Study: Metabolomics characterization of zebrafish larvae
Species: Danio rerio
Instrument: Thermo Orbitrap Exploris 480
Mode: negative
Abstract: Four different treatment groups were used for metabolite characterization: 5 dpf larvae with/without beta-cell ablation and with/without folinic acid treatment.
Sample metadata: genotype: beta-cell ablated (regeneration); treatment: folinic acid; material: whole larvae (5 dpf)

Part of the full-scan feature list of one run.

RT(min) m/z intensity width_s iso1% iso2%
2.48 132.900 8.1e4 8 - -
2.48 409.236 7.8e4 7 - -
2.48 129.092 6.4e4 7 - -
2.48 89.611 6.1e4 5 - -
2.49 272.060 3.1e5 4 - -
2.49 505.186 2.2e5 5 - -
2.49 780.482 1.8e5 5 47 -
2.49 250.959 1.6e5 5 - -
2.49 363.992 1.6e5 3 - -
2.49 270.208 1.2e5 4 - -
2.49 278.107 1.2e5 9 - -
2.49 376.180 8.5e4 7 - -
2.49 393.312 6.2e4 6 - -
2.50 152.033 5.6e5 7 14 63
2.50 152.030 5.3e5 6 14 -
2.50 215.165 2.5e5 5 - -
2.50 211.055 2.3e5 5 - -
2.50 255.081 2.2e5 7 - -
2.50 92.051 2.1e5 5 - -
2.50 118.043 2.0e5 6 - -
2.50 343.213 1.7e5 5 - -
2.50 433.289 1.7e5 4 - -
2.50 132.868 1.3e5 12 - -
2.50 230.983 1.2e5 7 - -
2.50 373.187 1.2e5 9 - -
2.50 96.960 1.2e5 7 - -
2.50 317.161 1.1e5 9 - -
2.50 100.961 1.1e5 3 - -
2.50 790.502 1.0e5 9 - -
2.50 770.627 9.3e4 12 - -
2.50 174.982 6.6e4 16 - -
2.50 159.894 6.2e4 30 - -
2.50 738.451 6.0e4 5 - -
2.51 302.070 3.3e5 5 - -
2.51 173.118 2.5e5 5 - -
2.51 360.149 1.8e5 5 - -
2.51 156.895 5.8e4 20 - -
2.52 168.103 2.4e5 5 - -
2.52 425.167 1.7e5 5 - -
2.52 198.034 9.9e4 5 - -
